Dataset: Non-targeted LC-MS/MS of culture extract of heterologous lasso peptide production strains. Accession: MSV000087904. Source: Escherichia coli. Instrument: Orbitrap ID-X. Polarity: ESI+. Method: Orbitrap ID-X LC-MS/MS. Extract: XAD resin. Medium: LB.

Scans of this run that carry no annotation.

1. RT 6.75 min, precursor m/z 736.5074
m/z	relative abundance
89.061	1000
133.088	454
147.104	272
103.077	209
101.061	178
87.045	177
191.131	84
177.115	65
205.147	41
235.158	33
129.093	32
249.174	32
145.088	30
131.072	29
293.201	26
161.120	23
131.109	22
229.158	21
117.093	20

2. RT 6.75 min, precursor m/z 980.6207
m/z	relative abundance
473.276	1000
310.213	300
409.282	250
980.614	207
508.349	166
211.144	131
376.224	119
381.287	109
217.134	89
197.129	84
183.149	80
245.129	73
279.171	64
169.133	62
480.354	55
360.192	50
572.345	49
120.081	48
342.181	31
292.203	25
126.055	23
98.060	22
605.402	22

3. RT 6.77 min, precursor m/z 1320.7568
m/z	relative abundance
473.275	1000
848.485	378
212.103	292
422.240	143
183.149	134
521.308	123
735.402	120
376.224	98
310.213	96
211.144	87
749.417	85
217.134	79
620.375	77
309.156	74
394.246	69
245.129	65
524.307	65
572.344	59
1320.742	58
279.171	50
120.081	49
717.392	48
360.192	46
405.215	42
504.281	41
820.491	41
409.282	37
184.108	34
167.081	34
636.332	33
831.457	28
342.181	23
493.312	22
263.139	22
945.532	22
425.241	21

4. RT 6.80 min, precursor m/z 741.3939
m/z	relative abundance
229.159	1000
231.128	491
259.124	351
183.152	187
356.178	176
439.300	93
211.148	86
229.131	50
275.119	42
164.048	33
229.119	33
400.170	30
231.100	27
303.114	21

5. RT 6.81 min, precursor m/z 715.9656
m/z	relative abundance
89.061	1000
474.288	962
133.088	596
473.285	435
475.291	293
87.045	282
217.138	209
177.115	174
120.083	174
377.234	161
376.231	128
245.133	110
279.176	104
218.141	103
98.061	102
115.088	88
246.136	86
573.358	85
361.201	69
280.179	67
360.198	65
126.057	57
90.064	56
229.159	54
102.069	53
143.084	50
342.188	47
121.086	45
131.072	44
263.145	42
574.360	41
195.116	40
474.208	40
343.191	39
134.091	39
117.093	37

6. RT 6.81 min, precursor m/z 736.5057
m/z	relative abundance
89.061	1000
133.088	559
147.104	181
87.045	151
103.077	138
101.061	129
623.329	91
191.131	84
177.115	73
476.257	47
606.302	44
580.322	42
693.409	40
131.072	33
719.385	31
129.093	30
205.147	28
235.159	26
293.201	25
459.231	25
145.088	25
183.152	22
249.174	22

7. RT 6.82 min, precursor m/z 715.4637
m/z	relative abundance
474.288	1000
89.061	583
473.285	494
133.088	349
217.138	190
377.234	159
120.083	148
87.045	137
245.133	121
376.231	120
177.115	106
573.360	99
218.141	86
279.177	81
246.136	79
115.088	70
98.061	62
280.179	58
360.198	56
361.202	53
126.057	53
343.190	50
143.084	44
169.136	42
342.187	41
221.142	39
475.292	37
474.206	35
242.155	35
121.086	34
229.159	33
102.069	32
131.072	31
197.132	29
195.116	26
474.172	25

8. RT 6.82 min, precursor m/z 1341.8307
m/z	relative abundance
1341.821	1000
869.558	341
473.276	283
211.144	193
251.150	180
310.213	159
183.149	151
223.155	120
520.349	103
421.282	91
619.418	90
770.491	88
461.287	74
409.282	58
756.475	52
841.564	52
308.197	51
376.223	46
217.134	40
492.354	36
245.129	35
229.155	35
1091.686	34
393.287	32
926.495	31
178.134	29
591.424	28
282.218	25
671.425	25
149.086	24
120.080	23
742.497	23
244.129	22
279.171	22
659.425	20
360.193	19

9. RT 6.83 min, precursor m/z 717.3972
m/z	relative abundance
245.133	1000
217.137	703
229.159	600
489.259	521
461.264	505
160.115	315
342.188	220
167.121	146
314.193	110
473.285	73
570.340	69
89.061	63
195.116	56
245.102	48
120.083	41
133.088	36
217.112	34
245.089	32
229.130	30
188.110	29
376.231	29
475.291	27
217.101	25
229.119	22
476.293	22
489.174	21

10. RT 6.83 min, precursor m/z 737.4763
m/z	relative abundance
89.061	1000
133.088	584
87.045	228
177.115	109
147.104	73
101.061	73
103.077	65
90.064	62
134.092	53
131.072	34
191.131	31
221.142	30
102.069	30
229.159	26
129.093	25
117.093	25
175.100	24
183.153	23

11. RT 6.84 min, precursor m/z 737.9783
m/z	relative abundance
89.061	1000
133.088	553
87.045	229
177.115	142
90.064	76
134.091	65
101.061	64
147.104	57
103.077	50
229.159	39
131.072	37
221.142	36
191.131	34
86.098	34
244.134	29
129.093	28
102.069	27
117.093	21
175.100	21

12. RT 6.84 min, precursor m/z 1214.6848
m/z	relative abundance
473.276	1000
211.144	120
310.213	111
376.224	103
742.415	100
183.149	100
724.405	96
217.134	76
245.129	62
572.344	57
279.171	53
342.183	52
409.282	47
120.081	45
360.192	43
593.366	39
643.348	37
625.337	35
706.394	30
611.376	27
494.297	20

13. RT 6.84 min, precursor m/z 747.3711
m/z	relative abundance
245.118	1000
259.149	733
231.153	473
160.115	263
489.244	261
503.275	191
217.138	175
356.204	127
132.083	105
475.280	74
245.086	52
392.190	45
259.115	37
245.074	32
231.125	25
259.101	24
229.137	21

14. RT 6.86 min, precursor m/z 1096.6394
m/z	relative abundance
473.276	1000
409.210	119
508.277	104
376.224	94
381.215	65
169.134	64
217.134	60
607.346	55
245.129	55
279.171	43
120.081	38
360.192	38
572.345	37
342.182	35
480.282	26
310.141	26
292.130	22

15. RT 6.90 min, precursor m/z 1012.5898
m/z	relative abundance
473.276	1000
342.185	245
1012.586	174
540.321	167
310.213	153
441.254	142
376.224	127
211.144	104
217.134	87
409.282	84
183.149	76
245.129	73
413.259	73
279.171	65
512.326	59
120.081	58
572.344	55
360.192	53
324.175	42
201.106	30
381.287	24
229.101	23
126.055	22
637.373	21
464.323	20

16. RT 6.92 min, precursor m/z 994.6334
m/z	relative abundance
473.276	1000
310.213	247
994.631	218
211.144	216
522.365	182
183.149	175
423.298	159
409.282	144
376.224	121
324.229	99
217.134	92
245.129	78
395.303	77
494.371	64
360.193	61
279.171	60
120.081	59
572.345	47
381.287	34
342.182	29
306.219	25
98.060	24
126.055	24
619.419	20

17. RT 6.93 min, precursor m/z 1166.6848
m/z	relative abundance
473.276	1000
694.412	242
183.149	176
310.213	176
211.144	153
595.345	121
376.224	96
217.134	82
409.282	77
1166.672	67
245.129	58
120.081	56
572.346	55
496.277	48
279.171	44
360.192	39
385.209	33
342.182	32
286.140	31
381.287	29
881.544	29
567.352	26
229.155	25
263.139	23
383.194	21
666.419	20

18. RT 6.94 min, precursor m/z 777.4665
m/z	relative abundance
198.102	1000
339.182	739
226.098	511
229.155	500
777.464	314
311.187	256
549.318	174
439.292	103
183.149	69
234.124	62
258.103	56
211.144	44
95.060	41
259.106	34
331.177	29
521.325	28
552.375	25
103.039	24
473.275	24
287.188	23
86.096	22
452.263	21

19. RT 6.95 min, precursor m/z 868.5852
m/z	relative abundance
133.085	1000
326.171	452
770.354	394
169.133	292
263.139	238
197.128	200
147.101	194
134.089	161
177.112	157
101.059	144
588.302	137
103.075	119
229.154	119
641.312	107
191.127	92
682.323	85
769.351	73
583.255	71
498.255	70
724.350	66
166.086	57
582.253	57
379.165	53
131.070	53
473.274	49
183.149	48
254.117	45
120.080	44
640.312	44
178.116	42
217.133	37
136.075	37
235.153	36
740.430	36
337.221	35
478.235	35

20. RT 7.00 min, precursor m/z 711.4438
m/z	relative abundance
473.285	1000
211.184	247
376.231	159
217.138	131
112.114	119
245.133	108
120.083	91
279.176	84
239.180	74
360.199	71
98.062	47
342.188	40
473.203	39
126.057	37
473.166	30
195.116	24
263.144	21

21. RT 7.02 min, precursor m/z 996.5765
m/z	relative abundance
473.275	1000
326.171	213
425.240	182
376.223	124
227.103	94
217.134	92
245.129	77
279.171	63
298.176	61
120.081	58
524.306	54
360.192	51
342.181	46
572.343	45
209.092	37
199.108	37
98.060	23
474.278	23

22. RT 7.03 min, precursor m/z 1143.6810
m/z	relative abundance
473.277	1000
310.213	219
211.144	202
572.346	194
671.413	173
183.149	146
376.225	112
409.283	92
217.134	82
1143.679	69
360.192	65
245.129	63
279.171	55
120.081	48
263.139	45
881.550	41
235.145	39
381.288	37
544.350	31
342.182	26

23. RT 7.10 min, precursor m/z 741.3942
m/z	relative abundance
229.159	1000
275.119	576
303.115	334
400.170	333
183.152	261
211.148	128
439.300	99
331.187	88
234.132	62
229.131	52
473.285	47
513.257	46
231.128	44
229.119	32
275.083	30
86.098	29
208.039	26
388.222	25
217.138	24
359.182	23
116.072	22
89.061	22
326.214	21

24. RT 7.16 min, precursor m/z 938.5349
m/z	relative abundance
473.278	1000
367.199	164
268.130	153
376.225	120
217.134	108
240.135	96
245.129	85
279.172	68
120.081	66
360.193	60
342.182	44
572.347	44
466.268	43
98.060	28
126.055	21
229.156	21

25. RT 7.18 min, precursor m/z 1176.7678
m/z	relative abundance
133.087	1000
177.114	220
1176.776	181
147.103	91
191.129	73
131.071	72
175.098	58
129.092	58
221.141	50
235.157	40
127.076	36
279.183	36
117.092	30
229.157	30
239.151	25
323.211	22
189.114	22

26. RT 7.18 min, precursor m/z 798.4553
m/z	relative abundance
298.192	1000
473.276	907
199.123	460
326.187	265
798.453	184
376.224	143
217.134	114
245.129	96
279.171	85
120.081	72
360.192	67
342.181	34
98.060	31
681.397	28
126.055	26
263.139	23
195.113	21

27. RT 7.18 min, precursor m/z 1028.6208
m/z	relative abundance
473.277	1000
1028.616	237
556.351	173
217.134	172
245.129	160
310.214	153
457.282	142
376.225	120
211.144	117
183.149	115
358.213	90
528.355	78
409.283	78
429.288	73
120.081	72
279.171	66
572.345	51
360.193	49
340.203	34
342.182	33
653.403	23
412.261	22
126.055	21
271.181	21
381.288	21

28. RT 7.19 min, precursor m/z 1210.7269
m/z	relative abundance
473.276	1000
540.318	325
441.250	319
738.454	311
1012.584	253
1210.718	200
342.181	192
413.256	167
639.387	165
245.129	125
217.134	119
376.224	117
120.080	111
512.323	105
344.197	60
279.171	57
360.192	54
572.345	47
195.113	40
126.055	31
710.460	29
835.506	29
611.391	29
443.266	26
167.118	24
197.128	21

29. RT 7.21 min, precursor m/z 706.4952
m/z	relative abundance
89.061	1000
133.088	397
147.104	348
103.077	330
101.061	246
87.045	191
205.147	86
229.159	86
191.131	82
244.134	70
161.120	63
183.153	52
177.115	47
249.174	41
117.093	40
131.072	39
352.155	36
115.077	35
267.212	34
129.093	33
116.072	32
145.088	32
473.285	32
428.222	32
87.082	28
211.148	27
86.098	27
239.216	27
353.158	25
706.505	24
351.151	22
219.163	22
85.066	22
263.190	21
565.520	21
217.137	21

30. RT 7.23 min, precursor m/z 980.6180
m/z	relative abundance
473.275	1000
409.281	315
310.213	291
508.348	202
211.144	159
376.223	117
217.134	83
245.129	66
279.171	56
120.081	53
360.191	47
183.149	47
572.343	44
342.181	31
282.218	30
381.286	26
126.055	21

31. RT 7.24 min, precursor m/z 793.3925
m/z	relative abundance
372.170	1000
220.112	882
255.113	864
400.166	582
227.118	422
283.108	365
229.155	227
380.161	143
125.071	43
280.109	30
130.066	23
275.118	23
511.254	22

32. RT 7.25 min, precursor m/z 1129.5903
m/z	relative abundance
688.329	1000
226.119	822
801.413	764
221.092	649
446.204	647
559.288	629
193.097	440
468.246	398
339.203	186
900.482	163
230.114	134
318.145	119
115.086	104
335.172	100
581.330	83
451.219	68
198.124	54
243.135	50
356.218	46
440.252	45
1084.550	44
329.183	39
680.398	38
531.292	34
418.210	34
1129.591	27
660.335	27
229.155	25
213.087	24
773.415	22
455.285	21

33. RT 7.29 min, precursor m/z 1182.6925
m/z	relative abundance
473.276	1000
1182.692	622
710.423	438
183.149	224
217.134	191
211.144	183
310.213	166
245.129	130
611.355	129
376.224	120
682.429	98
120.081	73
373.224	66
279.171	63
583.361	62
409.283	61
455.266	53
484.292	52
512.287	51
572.345	50
342.181	49
302.150	48
360.192	47
356.197	45
155.081	43
399.204	42
127.086	42
401.219	41
371.208	40
284.140	36
427.271	36
807.476	31
209.129	29
367.234	28
466.303	27
1051.597	25

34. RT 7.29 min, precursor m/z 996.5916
m/z	relative abundance
473.276	1000
867.531	424
296.197	194
197.128	161
376.224	115
169.134	110
245.129	73
217.134	67
395.266	62
279.171	62
360.192	58
572.344	52
120.081	43
492.317	38
367.271	36
342.181	34
393.251	32
126.055	23

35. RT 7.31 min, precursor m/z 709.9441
m/z	relative abundance
89.061	1000
133.088	526
87.045	180
183.152	172
177.115	128
211.148	121
229.159	97
217.137	85
310.219	84
116.073	58
101.061	54
90.064	52
86.098	42
134.092	42
127.088	36
147.103	35
373.229	35
117.092	34
151.088	33
255.117	32
382.241	31
129.092	31
120.082	31
191.131	31
245.134	31
144.079	30
283.111	30
199.096	29
103.076	28
682.439	27
302.156	26
283.174	26
409.289	25
611.368	25
215.143	25
166.092	25

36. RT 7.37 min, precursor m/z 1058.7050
m/z	relative abundance
133.085	1000
147.101	322
830.330	261
177.112	218
229.154	217
1058.692	207
103.075	183
683.264	155
191.127	142
381.119	127
450.177	95
682.260	84
129.090	81
131.070	79
235.154	77
451.179	75
644.303	75
829.326	69
382.125	61
415.233	56
183.149	56
353.123	51
473.276	50
160.112	47
145.085	47
205.143	46
230.158	46
221.138	46
175.096	45
189.111	43
302.150	43
273.196	41
217.133	41
478.172	41
127.075	40
229.061	38

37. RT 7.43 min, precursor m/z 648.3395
m/z	relative abundance
229.155	1000
217.134	402
273.124	263
392.197	121
89.060	73
420.192	54
133.086	42
103.039	37
183.149	35
245.129	29
473.275	26
87.044	24

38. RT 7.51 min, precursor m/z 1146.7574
m/z	relative abundance
133.086	1000
177.112	222
1146.768	186
147.101	128
191.128	87
131.070	72
129.091	65
221.139	63
235.154	54
175.096	51
344.184	37
229.155	37
279.182	35
127.075	30
189.112	29
239.150	28
117.090	27
145.085	27
283.176	26
173.117	21
131.106	21
473.280	20

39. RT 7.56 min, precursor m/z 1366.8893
m/z	relative abundance
133.087	1000
177.114	247
1366.895	236
147.103	119
129.092	79
191.129	67
175.098	65
131.071	57
221.141	51
244.132	44
127.076	43
229.157	42
235.156	41
473.283	29
239.151	29
279.183	28
173.119	28
283.178	27
189.114	23
171.103	23
327.207	22
265.167	22
215.130	21
309.195	21
145.087	20

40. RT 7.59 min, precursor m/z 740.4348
m/z	relative abundance
244.134	1000
301.197	762
273.202	672
497.322	266
160.115	260
398.252	194
440.260	184
147.079	130
174.131	124
169.136	114
244.103	54
227.107	49
469.327	47
301.155	38
273.165	33
130.052	32
244.090	31
301.137	25
273.150	22
